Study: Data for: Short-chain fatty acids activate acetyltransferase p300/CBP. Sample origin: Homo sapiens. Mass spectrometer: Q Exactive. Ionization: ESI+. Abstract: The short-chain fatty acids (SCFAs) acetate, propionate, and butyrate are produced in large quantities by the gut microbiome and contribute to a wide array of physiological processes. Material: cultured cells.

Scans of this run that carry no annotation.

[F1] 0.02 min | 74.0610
• 55.055=9.0
• 56.051=22.5
• 57.035=3.0
• 57.046=2.0
• 57.058=2.0
• 57.071=1.9
• 65.801=1.7
• 66.636=1.6
• 72.082=15.6
• 74.061=100.0

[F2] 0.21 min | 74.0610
• 54.089=2.2
• 55.055=11.4
• 56.051=24.6
• 57.034=10.1
• 57.058=2.1
• 57.071=2.9
• 58.030=3.9
• 67.628=2.1
• 72.082=19.0
• 74.061=100.0

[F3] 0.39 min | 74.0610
• 55.055=9.0
• 56.051=10.4
• 57.035=3.5
• 57.046=2.0
• 57.071=4.5
• 58.030=2.8
• 66.061=1.6
• 72.082=14.8
• 74.061=100.0

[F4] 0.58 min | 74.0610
• 55.055=10.2
• 56.051=16.8
• 57.035=4.5
• 57.046=2.4
• 57.058=3.9
• 57.071=4.0
• 58.030=2.1
• 63.723=1.8
• 72.082=21.2
• 74.061=100.0

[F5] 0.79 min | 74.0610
• 55.012=1.4
• 55.055=6.5
• 56.051=10.1
• 57.035=2.1
• 57.058=2.7
• 57.071=2.0
• 58.030=3.4
• 72.082=11.2
• 74.061=100.0

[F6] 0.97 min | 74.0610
• 50.817=1.7
• 55.055=7.3
• 56.051=16.8
• 57.034=1.9
• 57.046=2.2
• 57.058=3.5
• 57.071=6.6
• 58.030=2.6
• 72.082=13.9
• 74.061=100.0

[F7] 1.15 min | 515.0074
• 104.993=73.9
• 186.996=100.0
• 188.000=4.1
• 268.916=7.7
• 268.999=19.4

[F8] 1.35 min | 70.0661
• 56.966=1.1
• 58.999=0.9
• 59.522=4.8
• 60.023=0.6
• 68.050=1.4
• 68.527=1.4
• 70.066=100.0

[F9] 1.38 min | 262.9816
• 104.993=100.0
• 261.031=13.2

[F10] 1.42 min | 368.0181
• 60.057=100.0
• 225.017=9.0
• 266.978=14.4
• 278.043=6.8
• 296.054=6.2
• 310.998=6.3
• 334.034=6.3
• 352.042=9.0
• 368.021=23.4

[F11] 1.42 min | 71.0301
• 53.040=12.2
• 55.055=25.5
• 56.051=13.2
• 57.058=100.0
• 58.999=7.0
• 59.522=31.9
• 60.521=3.4
• 68.527=8.0
• 69.046=39.1
• 71.030=17.6

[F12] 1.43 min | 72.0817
• 53.040=2.8
• 55.055=23.8
• 56.051=4.9
• 56.059=3.3
• 57.058=16.7
• 58.062=1.6
• 58.996=0.7
• 59.522=2.0
• 72.082=100.0

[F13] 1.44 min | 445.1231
• 245.044=3.5
• 286.071=3.2
• 312.050=16.7
• 330.062=75.5
• 348.072=100.0
• 349.073=3.5

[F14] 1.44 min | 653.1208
• 235.006=7.1
• 312.051=5.7
• 320.061=4.9
• 328.027=6.6
• 346.039=100.0
• 347.042=29.8
• 348.042=27.8
• 364.049=24.2
• 365.051=6.0
• 366.053=7.3

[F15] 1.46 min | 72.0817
• 53.040=3.1
• 55.055=12.6
• 56.051=3.0
• 56.059=0.8
• 57.058=19.9
• 59.522=2.1
• 70.066=3.5
• 72.082=100.0

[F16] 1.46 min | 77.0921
• 56.966=3.4
• 58.996=22.3
• 59.069=100.0
• 60.058=3.7
• 61.065=22.1
• 77.092=52.3

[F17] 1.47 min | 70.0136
• 55.055=72.4
• 56.051=17.6
• 56.966=60.6
• 57.058=86.6
• 58.506=18.6
• 58.999=28.7
• 59.522=100.0
• 60.023=21.4
• 67.511=19.0
• 68.051=17.5

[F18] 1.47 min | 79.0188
• 56.966=51.9
• 58.506=9.6
• 59.069=100.0
• 60.058=3.4
• 61.065=25.8
• 63.999=8.5
• 67.511=21.5
• 76.516=8.4
• 77.092=49.9
• 79.022=11.4

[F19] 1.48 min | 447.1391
• 312.050=14.6
• 313.053=15.3
• 314.051=24.1
• 330.061=65.9
• 331.063=73.5
• 332.062=91.7
• 333.063=8.5
• 348.072=88.4
• 349.073=84.4
• 350.072=100.0

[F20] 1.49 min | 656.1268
• 235.006=6.5
• 328.028=5.0
• 346.039=100.0
• 347.042=40.0
• 348.043=62.2
• 349.043=12.5
• 350.034=4.8
• 364.048=19.9
• 365.053=5.7
• 366.052=20.3

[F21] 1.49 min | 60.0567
• 56.966=1.2
• 57.988=3.4
• 60.057=100.0

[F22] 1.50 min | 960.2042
• 92.040=5.7
• 92.046=4.5
• 346.039=100.0
• 347.042=15.4
• 348.043=4.4
• 364.050=26.2

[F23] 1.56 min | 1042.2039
• 75.023=3.5
• 83.900=3.5
• 92.042=8.3
• 136.063=100.0
• 179.048=5.1
• 281.063=4.4
• 348.072=26.9
• 349.074=4.7
• 428.040=34.4
• 957.440=4.1

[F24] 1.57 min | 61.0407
• 56.966=0.6
• 57.988=0.8
• 58.996=9.3
• 59.062=0.6
• 61.041=100.0

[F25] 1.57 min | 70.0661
• 53.040=0.8
• 55.055=8.2
• 56.051=1.1
• 56.966=6.5
• 57.058=4.6
• 59.522=3.8
• 60.022=0.9
• 67.511=2.1
• 68.051=1.0
• 70.066=100.0

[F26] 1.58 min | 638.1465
• 179.049=15.1
• 290.081=12.1
• 312.052=13.3
• 313.050=10.0
• 330.066=94.9
• 331.064=23.6
• 332.062=23.7
• 348.072=100.0
• 349.073=33.3
• 350.071=26.2

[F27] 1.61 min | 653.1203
• 84.058=4.3
• 86.920=4.2
• 256.196=4.3
• 312.049=4.8
• 346.039=100.0
• 347.040=20.9
• 348.040=5.0
• 364.048=26.3
• 526.445=5.6

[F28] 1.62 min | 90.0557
• 70.066=11.0
• 72.082=100.0
• 88.077=14.4

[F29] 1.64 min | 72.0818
• 53.040=1.9
• 55.055=15.0
• 56.051=2.1
• 57.058=8.9
• 59.522=2.2
• 70.066=12.6
• 72.082=100.0

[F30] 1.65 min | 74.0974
• 55.055=30.6
• 56.051=12.7
• 56.059=4.8
• 57.058=11.4
• 72.082=100.0
• 74.097=91.2

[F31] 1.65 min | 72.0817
• 53.040=1.3
• 55.055=26.0
• 56.051=9.5
• 56.059=1.7
• 57.046=1.6
• 57.058=10.4
• 58.030=1.6
• 58.062=1.0
• 64.860=1.1
• 72.082=100.0

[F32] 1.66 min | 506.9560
• 97.029=33.0
• 136.062=100.0
• 200.933=21.9
• 280.898=12.0
• 296.953=10.7
• 298.897=11.7
• 316.907=16.8
• 329.015=8.7
• 376.910=20.3
• 410.026=15.5

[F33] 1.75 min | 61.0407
• 58.996=1.0
• 59.061=0.8
• 61.041=100.0

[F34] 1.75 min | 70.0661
• 55.055=3.8
• 56.966=3.0
• 65.999=0.7
• 68.051=1.3
• 70.066=100.0

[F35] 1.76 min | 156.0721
• 60.058=83.6
• 63.018=30.8
• 68.998=8.1
• 91.041=7.8
• 107.066=25.4
• 109.064=100.0
• 110.072=13.0
• 133.050=8.8
• 138.049=64.2
• 156.072=15.8

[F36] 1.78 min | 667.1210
• 97.029=9.2
• 136.062=100.0
• 137.067=24.3
• 232.084=7.9
• 233.086=5.9
• 348.071=12.0
• 349.074=10.8
• 428.037=15.4
• 429.040=14.2
• 430.043=7.7

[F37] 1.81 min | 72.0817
• 53.040=2.3
• 55.055=24.3
• 56.051=3.0
• 57.058=11.1
• 59.522=1.9
• 70.066=18.2
• 72.082=100.0

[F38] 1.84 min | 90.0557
• 70.066=16.4
• 72.082=100.0
• 88.077=38.6

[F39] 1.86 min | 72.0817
• 51.451=1.2
• 55.055=30.1
• 56.051=26.9
• 57.035=9.6
• 57.058=12.7
• 57.071=1.6
• 58.030=1.9
• 61.323=1.6
• 72.082=100.0

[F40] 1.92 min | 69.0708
• 51.258=8.9
• 53.003=100.0
• 55.832=10.4
• 56.966=18.0
• 60.193=11.2
• 63.371=11.3
• 67.055=18.9
• 67.511=11.6
• 69.071=28.7

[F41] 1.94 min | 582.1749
• 92.045=4.0
• 194.050=4.3
• 220.029=5.2
• 238.039=69.0
• 239.043=3.6
• 256.050=75.5
• 356.080=6.8
• 383.091=4.1
• 401.103=100.0
• 402.106=22.7

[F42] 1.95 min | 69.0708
• 53.003=100.0
• 55.055=35.9
• 56.966=33.6
• 57.058=12.0
• 58.627=7.6
• 59.522=9.1
• 69.071=13.9

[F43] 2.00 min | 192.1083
• 127.077=14.1
• 130.068=27.1
• 144.096=3.1
• 145.100=100.0
• 156.075=17.0
• 174.085=57.4
• 192.110=7.5

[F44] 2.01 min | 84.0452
• 53.003=2.8
• 56.051=16.8
• 57.058=0.8
• 69.071=4.8
• 84.045=100.0

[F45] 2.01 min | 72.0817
• 53.040=1.0
• 55.055=34.6
• 56.050=4.8
• 57.058=14.1
• 69.387=1.1
• 70.066=27.7
• 72.082=100.0

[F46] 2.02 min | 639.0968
• 97.029=14.0
• 136.063=100.0
• 137.066=5.4
• 211.150=3.4
• 295.994=3.9
• 341.005=3.2
• 402.322=3.1
• 410.026=19.1
• 428.035=14.6
• 529.089=3.1

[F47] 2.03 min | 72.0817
• 50.945=2.9
• 51.543=3.0
• 55.055=46.2
• 56.051=39.4
• 57.035=6.3
• 57.046=3.6
• 57.058=13.8
• 72.082=100.0

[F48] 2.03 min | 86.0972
• 66.087=5.5
• 69.071=22.3
• 70.066=10.9
• 71.975=5.0
• 86.097=100.0

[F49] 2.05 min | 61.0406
• 59.061=0.6
• 61.041=100.0

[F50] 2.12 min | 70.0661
• 55.055=1.3
• 56.966=1.4
• 68.050=1.0
• 70.066=100.0

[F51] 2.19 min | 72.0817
• 55.055=40.5
• 56.051=4.4
• 57.058=16.1
• 70.066=28.6
• 72.082=100.0

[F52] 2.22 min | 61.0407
• 59.061=0.7
• 61.041=100.0

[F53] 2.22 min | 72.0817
• 55.055=32.0
• 56.051=32.5
• 57.035=5.7
• 57.046=3.3
• 57.058=22.3
• 57.071=3.3
• 72.082=100.0

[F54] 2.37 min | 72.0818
• 53.040=2.6
• 55.055=35.9
• 56.051=2.5
• 56.059=1.2
• 57.058=14.1
• 70.066=26.0
• 72.082=100.0

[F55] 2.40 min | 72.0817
• 55.055=39.4
• 55.781=4.7
• 56.051=33.4
• 57.034=4.9
• 57.058=8.4
• 57.071=5.5
• 58.030=5.4
• 58.067=4.3
• 66.734=4.0
• 72.082=100.0

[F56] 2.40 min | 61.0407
• 59.061=1.2
• 61.041=100.0

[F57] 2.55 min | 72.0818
• 53.040=1.5
• 53.351=1.4
• 55.055=37.7
• 56.051=5.7
• 57.058=12.7
• 59.270=1.2
• 63.483=1.3
• 63.905=1.4
• 70.066=24.5
• 72.082=100.0

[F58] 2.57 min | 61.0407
• 54.981=0.5
• 59.061=2.2
• 61.041=100.0

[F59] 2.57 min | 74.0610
• 55.055=20.1
• 56.050=14.0
• 57.035=3.1
• 57.058=2.7
• 57.071=2.8
• 57.870=2.0
• 58.030=2.4
• 69.835=2.0
• 72.082=52.7
• 74.061=100.0

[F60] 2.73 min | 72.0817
• 53.040=1.4
• 54.788=1.3
• 55.055=38.8
• 56.051=3.4
• 57.058=14.9
• 60.057=1.3
• 70.066=22.1
• 72.082=100.0
